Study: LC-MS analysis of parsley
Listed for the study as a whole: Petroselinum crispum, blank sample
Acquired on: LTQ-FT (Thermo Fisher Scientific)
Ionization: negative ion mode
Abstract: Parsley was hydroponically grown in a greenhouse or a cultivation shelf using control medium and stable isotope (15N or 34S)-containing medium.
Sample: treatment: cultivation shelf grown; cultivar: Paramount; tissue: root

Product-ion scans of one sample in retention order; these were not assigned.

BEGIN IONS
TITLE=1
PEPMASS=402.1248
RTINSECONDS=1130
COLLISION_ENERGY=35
221.0692 999
384.3292 712
303.0468 683
356.2005 510
301.0284 400
311.9001 282
220.0921 278
367.0467 267
272.2217 253
250.0877 234
322.0473 203
192.0916 185
338.0070 179
313.9374 161
358.3173 160
273.9915 95
359.1796 93
END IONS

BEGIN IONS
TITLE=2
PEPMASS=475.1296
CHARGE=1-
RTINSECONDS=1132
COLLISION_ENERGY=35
385.1369 999
383.3005 801
294.2430 744
431.3204 499
457.3520 348
447.8473 208
455.1580 204
428.7325 168
415.1817 137
390.9374 108
456.2418 102
430.1664 86
253.0687 82
271.2521 80
256.0951 57
339.3380 54
346.1512 54
132.9510 47
265.0903 37
397.2047 29
END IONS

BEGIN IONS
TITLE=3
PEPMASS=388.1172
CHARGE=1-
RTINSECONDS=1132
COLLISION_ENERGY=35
342.2683 999
341.2372 136
180.0684 31
END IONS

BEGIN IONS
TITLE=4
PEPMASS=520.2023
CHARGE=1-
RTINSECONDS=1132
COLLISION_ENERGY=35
339.1885 999
180.0519 53
207.0843 32
END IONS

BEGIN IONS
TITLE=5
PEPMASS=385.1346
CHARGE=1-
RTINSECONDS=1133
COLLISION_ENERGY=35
339.1710 999
END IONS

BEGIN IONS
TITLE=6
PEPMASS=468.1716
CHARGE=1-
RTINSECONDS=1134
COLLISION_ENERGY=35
341.2163 999
339.2549 23
END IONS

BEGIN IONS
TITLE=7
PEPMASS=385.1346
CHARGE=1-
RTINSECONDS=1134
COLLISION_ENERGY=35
340.2555 999
339.2712 112
298.0845 29
END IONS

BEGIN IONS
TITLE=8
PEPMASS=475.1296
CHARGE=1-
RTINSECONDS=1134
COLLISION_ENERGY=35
383.3011 999
429.1713 639
294.1300 569
457.1273 514
411.5049 225
394.7090 210
283.9493 149
345.1656 118
256.0622 95
385.4706 87
END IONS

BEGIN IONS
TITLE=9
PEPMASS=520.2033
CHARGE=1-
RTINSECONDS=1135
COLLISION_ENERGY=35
339.2355 999
180.1023 36
END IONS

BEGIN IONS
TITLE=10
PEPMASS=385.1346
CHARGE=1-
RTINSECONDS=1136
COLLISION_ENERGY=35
339.1804 999
END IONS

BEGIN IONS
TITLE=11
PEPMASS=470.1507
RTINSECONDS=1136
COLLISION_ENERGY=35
341.2076 999
END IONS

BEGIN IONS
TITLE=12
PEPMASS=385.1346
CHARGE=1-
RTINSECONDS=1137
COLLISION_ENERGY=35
340.1522 999
339.3219 128
END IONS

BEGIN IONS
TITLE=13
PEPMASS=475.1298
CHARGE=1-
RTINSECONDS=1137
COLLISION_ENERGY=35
383.2649 999
294.1700 533
431.1686 278
132.9697 275
354.6994 258
456.5324 211
429.1773 209
225.0238 206
312.8411 180
269.2582 163
457.2827 150
341.8312 142
385.3842 134
437.3003 122
165.7935 117
292.0449 104
439.3948 103
341.0768 83
455.3030 78
295.1662 62
377.0232 36
388.8646 36
END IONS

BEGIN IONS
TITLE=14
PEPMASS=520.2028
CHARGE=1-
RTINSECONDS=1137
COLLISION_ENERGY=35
339.2880 999
179.9931 48
END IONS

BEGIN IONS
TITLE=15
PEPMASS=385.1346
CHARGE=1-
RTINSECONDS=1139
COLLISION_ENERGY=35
339.1659 999
END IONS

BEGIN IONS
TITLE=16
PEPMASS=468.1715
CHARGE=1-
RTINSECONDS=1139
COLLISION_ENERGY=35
341.2607 999
423.9602 36
179.1467 23
382.1658 22
340.2313 21
END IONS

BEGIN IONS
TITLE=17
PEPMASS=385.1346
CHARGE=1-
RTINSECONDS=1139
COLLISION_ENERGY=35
340.2914 999
339.3641 151
END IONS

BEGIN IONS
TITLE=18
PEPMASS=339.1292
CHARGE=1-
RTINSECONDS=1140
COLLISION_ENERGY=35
179.0366 999
112.8669 264
208.0632 235
160.9884 195
143.0527 194
207.0931 169
209.0855 133
118.8758 98
100.9502 40
130.9959 40
295.2214 39
148.9332 33
124.9325 32
297.1299 25
281.1792 24
END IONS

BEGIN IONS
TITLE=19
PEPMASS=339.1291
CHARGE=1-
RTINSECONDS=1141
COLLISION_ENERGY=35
178.9009 999
160.8992 267
207.1609 208
208.0174 205
112.8841 172
143.0445 151
209.1012 98
119.0039 88
100.9327 72
131.0168 62
295.0179 43
149.0776 36
124.8800 23
END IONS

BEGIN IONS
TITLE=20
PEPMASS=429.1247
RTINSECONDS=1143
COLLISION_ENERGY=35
383.1123 999
339.2353 267
341.2054 180
385.3181 106
248.0274 55
297.0158 47
411.1310 47
385.9188 46
331.3113 43
419.8722 35
323.4027 26
237.1944 23
335.3638 21
245.2738 20
END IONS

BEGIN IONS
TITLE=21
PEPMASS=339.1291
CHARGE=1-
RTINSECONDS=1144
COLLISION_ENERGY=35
179.0359 999
207.0238 228
142.9655 192
207.9959 192
161.0290 187
209.1548 161
112.9540 154
118.9846 95
100.9549 95
294.9370 58
131.0201 56
280.8368 24
END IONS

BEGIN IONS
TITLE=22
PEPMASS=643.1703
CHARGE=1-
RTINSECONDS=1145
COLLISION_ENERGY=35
625.1910 999
479.2608 413
539.1668 390
303.0074 205
497.1290 171
321.0634 81
436.9510 49
597.0303 25
473.1392 23
626.1259 21
559.0049 20
END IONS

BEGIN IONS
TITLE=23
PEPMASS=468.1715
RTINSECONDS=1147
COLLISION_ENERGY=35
339.2623 999
331.1280 89
315.0046 87
367.0081 64
381.4135 63
308.3014 49
378.1404 30
353.2181 30
421.2365 28
404.9762 28
355.0933 28
382.2514 23
335.1983 20
END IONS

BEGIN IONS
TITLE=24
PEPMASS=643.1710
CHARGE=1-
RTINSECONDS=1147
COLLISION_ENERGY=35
625.1204 999
539.3374 424
479.1768 335
303.1836 130
497.0547 83
321.0871 75
437.3357 30
END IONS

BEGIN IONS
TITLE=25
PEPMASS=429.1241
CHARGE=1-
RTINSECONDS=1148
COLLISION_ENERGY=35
383.2504 999
339.3414 657
341.3291 357
191.1419 75
283.0392 54
267.2165 43
411.3609 32
297.1264 24
399.1776 21
END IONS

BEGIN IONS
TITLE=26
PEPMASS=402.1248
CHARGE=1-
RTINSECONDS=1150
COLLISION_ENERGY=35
356.4021 999
384.0938 535
233.8807 497
309.8624 321
256.0790 264
314.2356 255
218.0180 233
163.0606 197
160.0235 135
324.1976 135
317.9451 99
342.1970 99
END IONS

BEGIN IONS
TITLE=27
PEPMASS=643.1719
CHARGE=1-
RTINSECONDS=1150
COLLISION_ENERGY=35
625.2549 999
539.3141 377
479.1599 175
497.1613 154
303.0481 99
321.1922 62
END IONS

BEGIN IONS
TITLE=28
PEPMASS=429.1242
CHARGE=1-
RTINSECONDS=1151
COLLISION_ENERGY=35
383.1359 999
339.2706 747
341.2790 592
297.1604 114
410.9491 53
190.9680 53
319.0932 43
238.8089 40
348.1554 31
386.1380 26
275.2253 21
128.9806 21
END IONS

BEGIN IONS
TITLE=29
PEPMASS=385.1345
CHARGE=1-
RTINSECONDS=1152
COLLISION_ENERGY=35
341.1572 999
340.1713 90
END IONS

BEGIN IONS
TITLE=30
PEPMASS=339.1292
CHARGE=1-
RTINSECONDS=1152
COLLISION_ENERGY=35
207.0861 999
160.9878 98
233.1794 22
END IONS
